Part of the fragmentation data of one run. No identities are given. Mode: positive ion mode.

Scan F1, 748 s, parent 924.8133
577.5163: 49
578.5155: 37
579.5308: 43
601.5103: 13
603.5194: 18
603.5463: 27
627.5261: 17
650.5275: 17
651.5319: 100
907.7533: 75

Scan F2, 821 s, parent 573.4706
59.0626: 14
88.1124: 1
102.1261: 1
415.2740: 3
453.1859: 6
513.1763: 5
513.2049: 1
513.2305: 5
573.4686: 100

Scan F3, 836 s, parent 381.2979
88.1129: 7
102.1295: 11
103.1329: 4
260.9575: 12
279.0952: 3
280.0969: 7
280.1657: 3
320.9483: 9
321.0105: 2
381.2979: 100

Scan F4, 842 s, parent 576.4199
88.1145: 1
102.1274: 7
133.0852: 2
177.1111: 1
233.1966: 1
277.2165: 4
413.2842: 1
447.2606: 4
559.3846: 16
576.4118: 100

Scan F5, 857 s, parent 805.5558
143.1548: 1
413.2686: 33
414.2693: 55
415.2731: 33
622.4871: 4
743.4565: 1
745.4694: 3
745.5139: 1
746.4909: 4
805.5533: 100

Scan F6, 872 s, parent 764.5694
102.1279: 11
184.0735: 1
413.2686: 1
579.5336: 18
762.1257: 1
764.5734: 100

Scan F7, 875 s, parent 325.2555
88.1136: 100
208.1676: 13
223.1059: 9
224.1088: 5
224.1776: 6
238.1536: 10
242.1886: 11
264.9962: 17
265.0527: 5
308.2598: 8

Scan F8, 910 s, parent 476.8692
88.1128: 44
254.8979: 43
347.9870: 41
356.9689: 42
416.9172: 65
416.9638: 75
416.9931: 60
417.0214: 100
458.8977: 63
460.2671: 74

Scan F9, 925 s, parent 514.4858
88.1126: 100
102.1300: 7
116.1457: 2
133.0860: 2
225.0013: 3
328.2069: 2
329.2113: 9
413.2662: 81
497.3712: 6
514.4796: 88

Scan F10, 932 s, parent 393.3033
71.0880: 5
149.0230: 100
150.0263: 92
151.0285: 58
167.0329: 10
168.0363: 11
169.0380: 8
272.9414: 4
280.1630: 6
281.1663: 9

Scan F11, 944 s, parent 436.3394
88.1134: 17
149.0239: 35
167.0337: 8
271.9739: 10
279.1643: 6
315.9607: 6
376.0544: 10
391.2835: 32
419.3169: 11
436.3387: 100

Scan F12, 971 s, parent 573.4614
59.0626: 20
88.1146: 3
356.2834: 1
413.2704: 1
415.2705: 2
453.1792: 3
513.2329: 2
573.4636: 100

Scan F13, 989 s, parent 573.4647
59.0635: 15
88.1117: 2
413.2692: 1
414.2740: 2
415.2683: 4
453.1739: 8
513.2299: 3
573.4628: 100

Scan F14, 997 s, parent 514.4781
88.1132: 100
102.1298: 7
116.1426: 3
328.1988: 6
329.2108: 2
413.2674: 78
429.2294: 4
454.1798: 4
497.3285: 5
514.4844: 73

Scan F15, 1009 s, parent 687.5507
102.1287: 2
670.3832: 2
670.3997: 3
687.5509: 100

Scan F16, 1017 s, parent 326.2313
59.0524: 11
88.1137: 100
102.1281: 7
107.9667: 11
181.0139: 6
225.1208: 6
265.9564: 31
265.9860: 8
309.2125: 29
309.2278: 9

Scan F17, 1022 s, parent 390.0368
88.1130: 100
107.9663: 26
264.0182: 36
271.9343: 41
276.8974: 41
294.9144: 74
329.8599: 65
329.9005: 45
329.9622: 30
355.2782: 26

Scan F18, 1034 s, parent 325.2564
88.1134: 100
208.1653: 6
223.1095: 10
224.1047: 6
238.1539: 13
242.1867: 14
264.9946: 19
265.0367: 7
265.9587: 6
308.2534: 10

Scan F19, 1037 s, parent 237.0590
88.1141: 7
98.9765: 100
158.9957: 39
159.0328: 52
159.0681: 5
160.0689: 7
195.1220: 4
195.9536: 14
219.0545: 20
219.0879: 9

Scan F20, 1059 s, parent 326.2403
88.1134: 100
102.1287: 7
107.9692: 14
181.0121: 10
240.9288: 5
265.9577: 32
265.9854: 19
266.1490: 6
309.1609: 5
309.2274: 23

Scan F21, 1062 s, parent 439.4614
88.1134: 100
102.1282: 14
214.9535: 5
338.2171: 4
352.1862: 12
352.2264: 10
352.3608: 10
357.1475: 6
379.1681: 13
439.4601: 84

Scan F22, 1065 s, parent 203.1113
82.9992: 100
101.0087: 74
101.9510: 13
102.1285: 8
143.0187: 12
143.0342: 6
143.0550: 85
161.0640: 5
161.9680: 8
203.1127: 39

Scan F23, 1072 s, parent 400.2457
74.0981: 4
88.0802: 3
88.1136: 100
165.0927: 2
173.0909: 2
177.1260: 2
240.1249: 2
271.1554: 23
383.2814: 20
400.2487: 51

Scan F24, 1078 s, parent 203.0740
82.9991: 100
101.0090: 82
101.9500: 5
101.9671: 3
102.0921: 2
111.0039: 4
143.0177: 19
143.0552: 93
161.0669: 5
203.0734: 11

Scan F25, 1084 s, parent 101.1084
55.0570: 7
56.0601: 13
59.0629: 32
60.0472: 1
60.0850: 1
82.9996: 2
83.0851: 1
84.0900: 14
101.1089: 100

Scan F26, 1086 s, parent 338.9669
98.9759: 27
158.9958: 47
174.9383: 12
180.9772: 12
219.0174: 32
219.0572: 14
256.9635: 75
279.0345: 12
279.0684: 19
338.9682: 100

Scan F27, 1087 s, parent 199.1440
57.9395: 12
98.9761: 43
116.9427: 7
139.0862: 14
157.0977: 37
157.9715: 37
157.9804: 23
158.0109: 12
180.9781: 9
199.1415: 100

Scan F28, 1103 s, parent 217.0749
54.9897: 7
71.9513: 3
98.9760: 100
114.9167: 4
157.0184: 53
158.0129: 8
159.0353: 6
173.0778: 6
175.9890: 4
217.0730: 9

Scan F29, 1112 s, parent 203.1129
82.9989: 100
101.0086: 65
102.9546: 5
119.0203: 4
125.0196: 4
143.0197: 23
143.0552: 98
161.0652: 4
161.9676: 9
203.1123: 35

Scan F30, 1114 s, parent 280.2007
98.9761: 100
99.9789: 27
158.9965: 36
159.0329: 38
159.9998: 28
160.0356: 35
202.0500: 18
220.0570: 18
220.0941: 15
280.2001: 20

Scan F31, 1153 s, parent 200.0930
54.9883: 8
71.9538: 3
98.9760: 100
140.0016: 23
158.9958: 6
159.0322: 13

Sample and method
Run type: pooled QC
Project: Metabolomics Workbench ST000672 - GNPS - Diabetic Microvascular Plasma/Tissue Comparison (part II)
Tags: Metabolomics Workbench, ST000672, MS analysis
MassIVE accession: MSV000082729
